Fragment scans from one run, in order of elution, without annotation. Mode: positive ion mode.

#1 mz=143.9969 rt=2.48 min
mz;Intensity
84.9598;100.0
122.0192;81.4
120.0236;67.0
121.9663;44.9
97.0077;23.4
102.9704;18.8
62.9295;9.0
78.9972;7.3
103.9555;3.7
102.0132;3.5
120.9807;3.4
103.0543;3.3
60.9581;2.0

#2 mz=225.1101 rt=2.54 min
mz;Intensity
225.1097;100.0
126.0550;4.8
101.0598;4.3
131.0494;4.2
210.0665;3.5
122.0922;2.9
55.0546;2.9

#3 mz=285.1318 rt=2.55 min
mz;Intensity
285.1305;100.0
114.0550;18.0
70.0654;16.1
170.0608;12.8
144.0809;5.8
130.0651;5.6
84.0809;4.5

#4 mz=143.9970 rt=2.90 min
mz;Intensity
84.9598;100.0
122.0193;79.4
120.0236;71.5
121.9662;52.8
97.0076;19.3
102.9703;16.9
117.0337;6.6
103.9555;6.3
78.9974;6.1
62.9293;5.1
102.0128;3.3
60.9869;3.2
120.9811;2.7
60.9582;2.6
79.0182;2.3
89.0389;2.1

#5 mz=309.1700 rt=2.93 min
mz;Intensity
309.1674;100.0
86.0968;7.3
119.9251;7.2
172.1638;6.9
177.0548;6.9
72.9548;5.8
52.0425;5.4

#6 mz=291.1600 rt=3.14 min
mz;Intensity
291.1578;100.0
166.0871;18.8
273.1853;6.5
70.0660;5.3
133.8781;4.7

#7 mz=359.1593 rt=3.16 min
mz;Intensity
359.1563;100.0
86.0965;49.7
204.0635;37.8
199.1800;7.5
206.0415;6.8
96.1305;5.9
322.3948;5.5
193.8286;5.2
264.8635;5.1
87.1002;4.8
126.0235;4.2
62.9032;3.7

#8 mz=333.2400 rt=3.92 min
mz;Intensity
333.2424;100.0
147.1174;9.2
131.0860;6.1
95.0859;5.8
159.1174;5.2
297.2205;4.9
81.0701;4.5
215.1427;3.8
279.2112;3.4
133.1012;3.2
223.1489;3.2
318.9693;3.1
119.0858;3.1
93.0697;3.1
104.0541;3.0
105.0700;3.0
240.0524;2.9
196.2428;2.7

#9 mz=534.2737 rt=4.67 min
mz;Intensity
465.2527;100.0
447.2425;54.1
429.2311;22.5
67.0713;5.3

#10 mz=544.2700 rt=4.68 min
mz;Intensity
544.2674;100.0
450.9161;6.5
522.5449;5.8
305.2214;5.4
447.9988;5.1
93.0105;5.0
462.0601;5.0
271.7086;4.9
507.1980;4.8
371.2781;4.4
150.0219;4.3

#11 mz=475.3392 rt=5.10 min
mz;Intensity
475.3400;100.0
82.9450;25.9
159.1170;3.4
221.8757;2.6
407.4820;2.6
263.7436;2.5

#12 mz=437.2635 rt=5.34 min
mz;Intensity
437.2625;100.0
173.1329;5.8
109.1015;4.8
95.0853;4.6
189.1648;3.9
105.0700;3.4
176.1492;3.3
69.0701;3.2

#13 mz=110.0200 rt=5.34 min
mz;Intensity
87.0041;100.0
67.0546;12.3
77.9989;11.9
96.0093;10.9
81.0701;4.3
86.0065;3.4
72.9374;3.1
88.0043;2.9
90.9478;2.6
55.0546;2.5
69.0448;2.3

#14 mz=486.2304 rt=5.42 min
mz;Intensity
445.2036;100.0
463.2149;17.1
446.2103;10.8
355.1742;5.7
95.0859;5.4
163.1498;5.3
408.0540;5.3
299.9577;5.1
398.7122;5.0
93.0702;5.0
249.8234;5.0
137.9780;4.9
240.2427;4.6
205.7567;4.3

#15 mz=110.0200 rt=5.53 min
mz;Intensity
87.0041;100.0
96.0094;9.4
77.9990;9.0
67.0545;5.0
72.9373;3.7
88.0042;2.3
90.9478;2.3
81.0700;2.2

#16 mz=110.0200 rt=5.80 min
mz;Intensity
87.0041;100.0
77.9989;10.3
96.0093;8.3
67.0546;8.2
72.9372;3.7
81.0700;2.8
88.0045;2.4
69.0451;2.4
86.0066;2.1

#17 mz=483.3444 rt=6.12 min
mz;Intensity
483.3445;100.0
258.8876;2.4
124.1811;2.2
97.5567;2.0
104.5841;2.0
99.5084;1.9
65.4300;1.8
59.1854;1.6

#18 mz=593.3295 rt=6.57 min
mz;Intensity
301.1542;100.0
180.1016;54.8
302.1571;14.2
120.9661;13.1
181.1058;4.1
460.2529;4.0
495.3439;3.4
104.8591;3.1
145.9430;2.8
56.0802;2.7
61.9734;2.6

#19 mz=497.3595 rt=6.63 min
mz;Intensity
497.3641;100.0
345.2410;23.3
465.8954;5.6
414.6658;5.5
139.0547;4.4
79.0486;4.0

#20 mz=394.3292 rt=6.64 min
mz;Intensity
394.3301;100.0
155.0105;36.6
352.2799;12.8
353.2850;12.7
83.0400;7.0
300.0286;6.4
335.8313;6.4
247.0418;6.3
108.8597;6.1
83.0015;5.3
65.0507;4.6

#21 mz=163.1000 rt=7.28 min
mz;Intensity
163.0978;100.0
113.9637;91.0
72.9372;28.7
131.9743;26.8
100.0244;13.6
90.9478;11.5
107.0855;4.4
122.0711;4.2
118.0351;4.0
140.9724;3.8
105.0335;3.6
71.9295;2.7
58.9969;2.6
55.9350;2.4
59.9005;2.0

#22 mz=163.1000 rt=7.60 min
mz;Intensity
113.9637;100.0
163.0976;92.1
131.9743;41.4
72.9374;26.2
90.9480;13.4
100.0243;8.8
105.0336;5.5
122.0714;5.5
123.0797;4.4
136.0874;3.2
55.9352;2.1
56.9706;2.0

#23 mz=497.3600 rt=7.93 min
mz;Intensity
497.3595;100.0
442.3546;5.3
54.0628;4.2
73.0182;4.1
104.9291;4.1
96.8846;4.0
66.0167;3.8

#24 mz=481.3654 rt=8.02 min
mz;Intensity
481.3653;100.0
191.1041;19.4
329.2441;4.0
143.8433;2.4
354.2229;2.2
151.8960;1.9
178.1147;1.9
174.8873;1.8
178.9383;1.8

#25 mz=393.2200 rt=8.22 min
mz;Intensity
329.1770;100.0
347.1884;37.3
309.1516;23.2
311.1664;23.2
330.1812;19.3
307.1355;17.2
327.1611;16.1
349.7377;3.9
348.1940;3.7
72.9374;3.1
122.9099;3.1
248.8256;3.0
365.1987;3.0
64.9028;2.4

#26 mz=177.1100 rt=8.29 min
mz;Intensity
177.1138;100.0
153.9364;11.7
111.9684;9.2
136.1007;9.0
119.0499;8.1
121.1008;8.0
70.9420;7.5
135.0916;7.0
107.0858;7.0
58.0657;6.1
95.0608;5.8
88.0220;5.4
101.0350;5.0
105.0634;4.6

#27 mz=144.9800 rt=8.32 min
mz;Intensity
121.9662;100.0
62.9295;19.9
103.9556;13.7
144.9820;4.5

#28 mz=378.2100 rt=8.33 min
mz;Intensity
337.1824;100.0
355.1935;62.8
335.1677;50.1
338.1857;15.8
356.1962;7.3
336.1700;3.9
153.8204;3.1
84.9677;2.7
87.8903;2.5

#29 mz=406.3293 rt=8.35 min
mz;Intensity
406.3290;100.0
360.3242;92.0
361.3279;15.2
145.1010;2.7
81.0699;2.5
220.1082;2.4
154.1073;2.3
199.7650;2.3
92.0973;2.2

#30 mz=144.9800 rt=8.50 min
mz;Intensity
121.9662;100.0
62.9295;16.8
103.9556;14.2
144.9821;4.4

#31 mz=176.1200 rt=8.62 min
mz;Intensity
176.1185;100.0
135.0927;7.2
135.0437;7.0
153.9367;6.5
107.0489;6.5
134.0712;6.4
135.0668;5.1
155.8848;4.7
109.0760;4.5
69.0979;4.3
57.0436;4.2

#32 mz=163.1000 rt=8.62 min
mz;Intensity
163.0979;100.0
113.9637;57.9
72.9375;16.6
131.9743;15.9
122.0713;10.1
123.0788;6.3
90.9478;6.0
112.9667;3.3
136.0869;2.5
71.9294;2.4
121.0764;1.8
105.0334;1.5
69.9869;1.3
89.9404;1.3

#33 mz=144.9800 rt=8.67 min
mz;Intensity
121.9662;100.0
62.9295;20.1
103.9556;12.2
144.9822;4.5

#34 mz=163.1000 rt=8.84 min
mz;Intensity
163.0978;100.0
113.9637;48.7
131.9743;21.8
72.9375;13.9
122.0712;9.3
90.9479;5.5
105.0337;2.7
123.0791;2.5
135.0914;2.0
121.0762;2.0
123.0915;1.9
136.0867;1.8
140.9720;1.6
82.0286;1.5
128.8538;1.4
95.0602;1.4
123.0548;1.3
138.8570;1.3
149.1837;1.3
147.0900;1.3
68.0557;1.1
64.9006;1.1

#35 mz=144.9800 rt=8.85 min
mz;Intensity
121.9661;100.0
62.9295;18.4
103.9556;14.0
144.9820;5.3

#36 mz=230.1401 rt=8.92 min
mz;Intensity
230.1421;100.0
148.0869;28.3
189.1137;9.5
52.0411;5.4

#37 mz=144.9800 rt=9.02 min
mz;Intensity
121.9662;100.0
62.9295;17.2
103.9556;14.9
144.9823;5.0
120.9648;2.8

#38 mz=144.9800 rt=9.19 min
mz;Intensity
121.9661;100.0
62.9294;19.1
103.9556;13.5
144.9822;4.0
120.9650;2.4

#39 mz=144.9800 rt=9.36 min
mz;Intensity
121.9662;100.0
62.9295;17.6
103.9556;12.9
144.9819;4.7

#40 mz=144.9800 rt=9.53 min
mz;Intensity
121.9662;100.0
62.9295;17.8
103.9556;13.4
144.9823;5.4
120.9649;3.6

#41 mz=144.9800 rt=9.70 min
mz;Intensity
121.9662;100.0
62.9295;17.3
103.9557;13.0
144.9823;4.5
120.9652;3.8

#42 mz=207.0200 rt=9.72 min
mz;Intensity
115.9641;100.0
133.9746;28.6
184.0015;12.2
165.9912;6.9
116.9719;4.0

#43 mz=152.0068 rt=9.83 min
mz;Intensity
88.0044;100.0
97.0096;46.0
115.9641;15.5
133.9743;11.0
100.0143;8.8
89.0018;8.4
111.0201;8.1
103.9793;6.5
138.9797;6.4

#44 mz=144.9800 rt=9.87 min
mz;Intensity
121.9662;100.0
62.9295;21.2
103.9557;10.0
144.9825;4.5

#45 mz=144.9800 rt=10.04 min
mz;Intensity
121.9662;100.0
62.9295;20.4
103.9557;12.8
144.9825;6.3

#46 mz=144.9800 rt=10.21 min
mz;Intensity
121.9662;100.0
62.9295;20.2
103.9556;12.7
144.9820;5.6

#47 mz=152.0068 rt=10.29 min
mz;Intensity
88.0043;100.0
97.0097;38.3
100.0145;18.2
115.9641;13.0
78.9995;12.4
67.9142;10.0

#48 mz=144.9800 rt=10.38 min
mz;Intensity
121.9662;100.0
62.9295;20.5
103.9555;12.6
144.9824;5.1

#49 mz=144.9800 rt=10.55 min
mz;Intensity
121.9662;100.0
62.9295;17.8
103.9556;14.3

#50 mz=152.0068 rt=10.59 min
mz;Intensity
88.0043;100.0
97.0098;38.5
116.1513;11.2
115.9645;10.1

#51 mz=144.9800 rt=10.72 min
mz;Intensity
121.9662;100.0
62.9295;17.2
103.9556;13.9
144.9824;4.6
120.9653;2.1

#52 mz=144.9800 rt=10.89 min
mz;Intensity
121.9662;100.0
62.9295;22.0
103.9556;13.2
144.9829;5.0

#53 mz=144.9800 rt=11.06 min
mz;Intensity
121.9662;100.0
62.9295;19.4
103.9555;12.0
144.9821;4.8

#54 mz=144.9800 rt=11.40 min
mz;Intensity
121.9662;100.0
62.9295;17.4
103.9558;10.3
144.9828;2.7

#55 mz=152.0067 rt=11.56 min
mz;Intensity
97.0096;100.0
88.0043;89.2
115.9641;25.7
123.9950;17.9
127.8493;17.5
58.9614;13.4

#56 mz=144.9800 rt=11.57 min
mz;Intensity
121.9661;100.0
62.9294;19.6
103.9555;13.8
144.9818;3.8

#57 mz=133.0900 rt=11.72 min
mz;Intensity
89.0597;100.0
89.0018;9.4
98.0072;5.5
110.0602;4.7
106.0653;4.3
79.0542;4.1
91.0541;3.8
107.0610;3.8
107.0699;3.6
92.0494;3.0
92.1045;2.6
117.9597;2.5
90.0009;2.5

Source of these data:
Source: Rattus norvegicus
MS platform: Q Exactive
This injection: method: C18 reverse phase, positive mode, Q Exactive; extract: 50% MeOH; setting: site MI; material: cecum
Study: CMI - SEED - Cecum Metabolomics
